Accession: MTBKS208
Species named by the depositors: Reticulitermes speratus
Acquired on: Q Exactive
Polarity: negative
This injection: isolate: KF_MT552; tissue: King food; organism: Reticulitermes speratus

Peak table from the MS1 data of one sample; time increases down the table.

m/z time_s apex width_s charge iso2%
311.852 1398 2.1e4 71 - -
281.003 1398 1.2e4 29 - -
347.135 1398 1.1e4 31 - -
425.991 1398 1.1e4 15 - -
417.213 1398 1.0e4 40 - -
295.905 1400 3.1e4 159 - -
308.936 1400 2.4e4 126 - -
249.150 1400 1.1e4 49 - -
392.870 1400 1.1e4 28 - -
278.903 1400 9.8e3 22 - -
294.947 1402 1.6e4 132 - -
436.816 1402 1.4e4 115 - -
463.220 1402 1.2e4 25 - -
280.941 1406 2.2e4 84 - -
409.957 1406 1.3e4 39 - -
277.877 1406 1.3e4 17 - -
258.959 1406 1.2e4 65 - -
525.809 1406 1.2e4 37 - -
266.952 1408 1.1e4 61 - -
315.135 1408 1.1e4 35 - -
459.225 1408 9.4e3 23 - -
292.959 1410 1.8e4 49 - -
512.795 1410 1.7e4 33 - -
360.882 1410 1.5e4 36 - -
338.859 1410 1.2e4 89 - -
386.993 1410 9.9e3 9 - -
337.863 1410 9.7e3 7 - -
431.230 1410 9.0e3 29 - -
327.109 1410 9.0e3 18 - -
306.859 1411 2.7e4 161 - -
353.856 1411 1.5e4 97 - -
302.899 1411 1.1e4 34 - -
371.172 1411 1.0e4 16 - -
358.811 1411 9.0e3 16 - -
313.055 1413 2.7e4 173 - -
391.888 1413 1.7e4 59 - -
353.884 1413 1.4e4 147 - -
424.819 1413 1.4e4 122 - -
351.868 1413 1.3e4 43 - -
319.906 1413 1.2e4 149 - -
249.971 1413 1.2e4 40 - -
254.939 1413 1.1e4 13 - -
226.918 1413 9.9e3 84 - -
447.224 1413 8.8e3 12 - -
292.897 1415 1.1e4 49 - -
245.067 1415 9.3e3 50 - -
660.711 1417 3.3e4 13 - -
465.787 1417 2.2e4 25 - -
656.717 1417 2.1e4 13 - -
256.893 1417 1.8e4 163 - -
363.892 1417 1.3e4 36 - -
557.835 1417 1.2e4 27 - -
326.909 1417 1.2e4 33 - -
440.925 1417 1.1e4 88 - -
346.864 1417 9.3e3 11 - -
242.976 1417 9.0e3 25 - -
411.008 1419 1.2e4 9 - -
314.851 1419 9.2e3 48 - -
257.954 1420 1.5e4 27 - -
315.109 1420 1.3e4 128 - -
371.005 1420 1.3e4 78 - -
346.056 1420 1.0e4 49 - -
388.875 1422 1.1e4 29 - -
359.974 1424 2.3e4 168 - -
341.125 1424 9.1e3 22 - -
381.338 1424 8.9e3 41 - -
329.125 1426 1.2e4 105 - -
467.411 1428 1.9e4 18 - -
374.990 1428 1.0e4 25 - -
371.172 1428 9.7e3 41 - -
257.066 1428 8.9e3 32 - -
453.272 1429 2.3e4 32 1 -
305.927 1429 1.1e4 55 - -
387.834 1429 1.1e4 25 - -
407.862 1429 9.5e3 17 - -
241.144 1429 9.2e3 18 - -
369.861 1431 1.7e4 126 - -
403.162 1431 1.2e4 43 - -
493.230 1431 1.0e4 11 - -
307.856 1433 4.9e4 118 - -
227.894 1433 1.7e4 14 - -
290.934 1433 1.1e4 134 - -
529.804 1433 1.1e4 14 - -
333.120 1433 1.0e4 28 - -
347.135 1433 1.0e4 47 - -
246.864 1433 9.6e3 49 - -
260.997 1433 9.0e3 20 - -
341.270 1435 5.5e4 10 1 -
302.899 1435 1.1e4 17 - -
253.144 1435 1.0e4 39 - -
221.983 1435 9.7e3 18 - -
379.937 1437 2.7e4 165 - -
321.905 1437 1.6e4 50 - -
265.851 1437 1.4e4 123 - -
377.845 1437 1.3e4 125 - -
315.834 1437 9.4e3 27 - -
240.902 1438 1.2e4 57 - -
357.156 1438 9.7e3 21 - -
366.888 1438 9.2e3 55 - -
333.895 1440 1.5e4 84 - -
259.082 1440 1.3e4 14 - -
231.871 1440 1.2e4 120 - -
249.971 1440 1.1e4 23 - -
359.871 1440 9.7e3 24 - -
291.884 1441 2.1e4 17 - -
276.907 1441 1.4e4 152 - -
391.198 1441 1.0e4 69 - -
361.151 1441 1.0e4 72 - -
235.972 1441 9.1e3 16 - -
469.782 1443 4.0e4 23 - -
656.716 1443 2.7e4 23 - -
500.785 1443 2.4e4 19 - -
249.149 1445 1.1e4 23 - -
507.799 1447 3.6e4 25 - -
228.960 1448 2.8e4 231 - -
342.825 1448 1.3e4 93 - -
551.470 1448 1.3e4 74 - -
417.213 1448 1.2e4 28 - -
459.329 1448 9.7e3 16 - -
279.857 1450 1.2e4 59 - -
271.922 1450 9.5e3 29 - -
239.059 1450 9.0e3 58 - -
303.989 1450 8.8e3 20 - -
512.795 1452 1.6e4 21 - -
243.160 1452 1.1e4 40 - -
379.157 1452 8.9e3 12 - -
433.872 1454 1.9e4 89 - -
581.491 1454 1.7e4 7 - -
339.877 1454 1.2e4 58 - -
255.124 1454 9.9e3 19 - -
425.991 1454 9.7e3 35 - -
306.938 1456 4.0e4 565 - -
327.878 1456 2.0e4 24 - -
391.872 1456 1.1e4 26 - -
317.880 1456 1.1e4 115 - -
382.875 1456 8.9e3 48 - -
505.334 1457 1.8e4 18 - -
320.904 1457 9.5e3 28 - -
366.906 1459 3.2e4 63 - -
529.803 1459 1.5e4 18 - -
509.798 1459 1.5e4 23 - -
328.985 1459 1.1e4 12 - -
353.896 1461 2.0e4 54 - -
407.862 1463 1.2e4 73 - -
349.945 1463 1.2e4 68 - -
387.167 1463 9.0e3 30 - -
447.224 1465 1.2e4 103 - -
288.989 1465 1.1e4 26 - -
333.120 1465 9.4e3 11 - -
310.931 1467 1.2e4 99 - -
292.897 1467 9.1e3 29 - -
388.876 1468 1.1e4 69 - -
243.124 1468 9.5e3 33 - -
337.917 1470 1.2e4 87 - -
343.894 1472 1.6e4 38 - -
232.988 1472 1.1e4 31 - -
281.854 1472 8.9e3 35 - -
480.172 1474 1.5e4 80 - -
277.877 1474 1.4e4 27 - -
334.956 1474 9.5e3 118 - -
387.167 1476 1.1e4 9 - -
366.888 1478 1.1e4 44 - -
377.182 1478 1.0e4 26 - -
443.193 1478 9.1e3 17 - -
417.287 1480 8.9e3 17 - -
241.882 1482 2.5e4 171 - -
225.960 1482 2.0e4 171 - -
361.971 1482 1.2e4 80 - -
258.952 1483 1.6e4 48 - -
372.902 1483 1.5e4 18 - -
411.349 1487 1.5e4 14 - -
367.909 1487 1.4e4 64 - -
407.192 1487 1.1e4 31 - -
240.902 1487 1.0e4 37 - -
286.970 1487 9.5e3 21 - -
356.924 1487 9.0e3 52 - -
459.328 1488 3.8e4 18 - -
342.118 1488 1.8e4 165 - -
371.901 1488 1.4e4 35 - -
374.990 1488 9.5e3 22 - -
324.943 1490 1.1e4 23 - -
292.897 1490 1.1e4 62 - -
512.795 1490 8.9e3 39 - -
325.862 1492 1.5e4 132 - -
305.927 1492 1.2e4 34 - -
333.120 1492 9.6e3 82 - -
403.162 1492 9.0e3 52 - -
275.880 1496 3.0e4 131 - -
387.203 1496 1.2e4 138 - -
307.897 1496 1.1e4 47 - -
351.905 1496 1.1e4 13 - -
299.187 1496 9.7e3 61 - -
315.136 1496 9.6e3 57 - -
281.003 1496 9.6e3 90 - -
477.235 1498 1.2e4 81 - -
245.067 1498 9.9e3 64 - -
326.847 1498 9.9e3 43 - -
278.903 1498 9.2e3 23 - -
341.124 1498 9.1e3 32 - -
481.427 1498 9.0e3 19 - -
310.994 1501 1.1e4 92 - -
327.291 1507 1.3e4 9 - -
254.976 1507 1.2e4 161 - -
317.881 1507 1.2e4 31 - -
361.011 1507 9.0e3 66 - -
509.798 1509 1.3e4 42 - -
500.786 1509 1.2e4 47 - -
342.855 1509 1.1e4 95 - -
434.860 1511 1.3e4 39 - -
389.182 1511 1.2e4 139 - -
255.935 1511 1.2e4 98 - -
417.178 1511 1.1e4 11 - -
277.904 1511 1.1e4 116 - -
354.062 1511 1.1e4 111 - -
359.870 1511 9.6e3 18 - -
339.877 1512 1.2e4 26 - -
229.072 1512 1.1e4 15 - -
363.892 1512 1.1e4 29 - -
465.235 1512 9.5e3 29 - -
445.208 1512 9.3e3 12 - -
439.344 1512 9.0e3 7 - -
257.919 1514 9.1e3 33 - -
328.984 1516 9.3e3 73 - -
387.876 1518 1.4e4 102 - -
327.181 1518 1.2e4 18 - -
415.198 1518 1.1e4 20 - -
459.225 1518 1.0e4 15 - -
298.247 1518 1.0e4 69 - -
461.204 1518 9.3e3 26 - -
349.907 1519 1.1e4 131 - -
387.834 1519 9.8e3 82 - -
230.956 1521 1.0e4 55 - -
315.834 1524 1.1e4 102 - -
267.848 1524 1.1e4 55 - -
347.172 1524 9.0e3 55 - -
437.310 1525 1.4e4 15 - -
347.135 1525 9.1e3 42 - -
409.957 1527 1.4e4 110 - -
357.156 1527 1.2e4 97 - -
371.136 1527 1.1e4 22 - -
290.934 1527 1.0e4 19 - -
431.997 1527 8.9e3 49 - -
475.988 1529 1.1e4 102 - -
288.928 1529 1.0e4 66 - -
371.005 1531 1.3e4 48 - -
435.188 1531 1.0e4 101 - -
226.966 1533 1.8e4 79 - -
257.954 1533 1.6e4 72 - -
539.469 1533 1.4e4 36 - -
237.907 1533 8.9e3 22 - -
376.891 1535 1.3e4 79 - -
445.209 1535 9.4e3 18 - -
315.893 1535 8.9e3 44 - -
328.904 1536 1.0e4 9 - -
317.161 1538 1.8e4 17 - -
375.167 1538 1.8e4 61 - -
278.987 1538 1.7e4 11 - -
391.032 1538 1.6e4 95 - -
283.119 1538 1.2e4 91 - -
302.899 1538 1.2e4 97 - -
297.098 1538 1.1e4 38 - -
293.177 1538 1.1e4 37 - -
459.224 1538 1.1e4 13 - -
253.144 1538 9.1e3 33 - -
355.286 1540 3.5e4 11 - -
384.055 1540 1.9e4 53 - -
477.235 1540 1.1e4 27 - -
223.028 1540 9.5e3 101 - -
337.917 1540 8.9e3 13 - -
496.158 1542 2.6e4 78 - -
401.182 1542 1.4e4 44 - -
303.109 1542 1.4e4 83 - -
285.098 1542 1.3e4 70 - -
259.082 1542 1.2e4 34 - -
271.083 1542 1.1e4 14 - -
345.120 1542 9.9e3 12 - -
265.148 1544 1.5e4 51 - -
525.809 1544 1.2e4 16 - -
407.192 1544 9.6e3 158 - -
232.925 1544 8.9e3 20 - -
440.925 1544 8.8e3 22 - -
470.198 1546 4.7e4 10 1 -
431.195 1546 3.7e4 14 - -
469.782 1546 3.4e4 14 - -
474.193 1546 2.3e4 10 - -
509.798 1546 1.1e4 28 - -
495.223 1547 1.7e4 10 - -
433.191 1547 1.5e4 10 - -
329.270 1547 1.5e4 9 - -
417.213 1547 1.4e4 70 - -
243.087 1547 1.2e4 95 - -
373.151 1547 1.1e4 40 - -
277.904 1549 9.1e3 70 - -
333.156 1551 1.3e4 74 - -
221.024 1554 2.8e4 193 - -
437.310 1554 1.1e4 15 - -
285.135 1554 9.9e3 78 - -
257.919 1554 9.3e3 18 - -
259.155 1554 8.9e3 9 - -
226.966 1556 2.5e4 39 - -
272.959 1556 2.3e4 61 - -
361.151 1556 1.3e4 137 - -
301.166 1556 9.5e3 24 - -
309.870 1556 9.1e3 30 - -
298.157 1558 1.5e4 70 - -
399.166 1558 1.3e4 22 - -
378.981 1558 1.2e4 161 - -
315.109 1558 1.2e4 29 - -
310.931 1558 1.1e4 157 - -
411.008 1558 1.0e4 15 - -
248.900 1558 9.4e3 45 - -
445.209 1558 9.2e3 46 - -
227.894 1560 5.7e4 8 - -
264.030 1560 5.6e4 8 - -
229.937 1560 5.0e4 8 - -
315.893 1560 4.8e4 10 - -
241.946 1560 4.7e4 8 - -
281.950 1560 4.4e4 23 - -
257.914 1560 4.4e4 16 - -
253.919 1560 4.0e4 12 - -
319.889 1560 4.0e4 12 - -
317.917 1560 4.0e4 8 - -
275.880 1560 3.9e4 52 - -
344.979 1560 3.8e4 12 - -
221.946 1560 3.6e4 27 - -
324.882 1560 3.4e4 8 - -
299.961 1560 3.2e4 21 - -
360.881 1560 3.0e4 10 - -
344.865 1560 2.8e4 12 - -
342.855 1560 2.7e4 14 - -
271.921 1560 2.1e4 14 - -
269.104 1560 2.1e4 7 - -
340.203 1562 3.2e4 12 - -
520.217 1562 1.5e4 19 - -
417.178 1562 1.1e4 90 - -
225.007 1562 1.1e4 31 - -
385.188 1562 1.0e4 28 - -
530.255 1564 1.6e4 10 - -
391.198 1564 1.1e4 59 - -
475.987 1564 9.1e3 12 - -
258.959 1566 1.1e4 24 - -
327.878 1568 1.2e4 33 - -
255.935 1570 1.0e4 20 - -
302.899 1570 9.0e3 36 - -
437.310 1572 1.4e4 7 - -
379.157 1572 1.1e4 51 - -
256.893 1574 1.8e4 45 - -
403.161 1574 9.3e3 50 - -
369.861 1576 1.1e4 79 - -
477.235 1576 1.1e4 89 - -
495.443 1577 3.7e4 19 1 -
359.135 1577 1.1e4 77 - -
347.172 1577 9.3e3 23 - -
424.819 1579 1.3e4 44 - -
277.877 1579 1.2e4 33 - -
231.871 1579 1.1e4 31 - -
391.888 1582 1.4e4 31 - -
535.474 1582 1.1e4 33 - -
512.794 1582 1.0e4 13 - -
459.329 1584 1.1e4 13 - -
346.056 1584 9.4e3 26 - -
315.182 1586 9.8e3 27 - -
342.052 1588 1.5e4 26 - -
466.436 1588 1.2e4 21 - -
341.197 1588 1.2e4 73 - -
269.103 1588 1.0e4 26 - -
379.866 1588 9.8e3 19 - -
267.848 1588 9.0e3 33 - -
298.247 1588 8.8e3 18 - -
425.365 1590 1.8e4 13 - -
321.904 1590 1.2e4 79 - -
451.293 1590 9.2e3 38 - -
433.209 1590 8.9e3 75 - -
294.954 1590 8.8e3 33 - -
459.188 1591 1.1e4 9 - -
475.988 1591 1.1e4 104 - -
431.193 1593 1.2e4 10 - -
371.172 1593 9.2e3 86 - -
283.192 1595 1.3e4 105 - -
347.135 1595 1.2e4 31 - -
598.244 1596 2.9e4 9 - -
501.303 1596 2.7e4 9 - -
359.172 1596 1.3e4 61 - -
421.310 1596 1.2e4 12 - -
257.140 1596 1.2e4 40 - -
678.188 1596 1.1e4 7 - -
795.560 1596 1.0e4 16 - -
301.166 1598 1.0e4 36 - -
260.997 1600 8.8e3 16 - -
794.557 1602 2.1e4 29 - -
509.798 1602 1.4e4 30 - -
520.217 1602 1.1e4 14 - -
290.934 1602 1.1e4 125 - -
333.156 1604 1.1e4 82 - -
310.994 1606 1.0e4 226 - -
277.012 1608 1.1e4 27 - -
346.056 1608 9.8e3 21 - -
249.971 1608 9.3e3 48 - -
529.270 1610 2.5e4 35 1 -
479.448 1610 1.7e4 15 - -
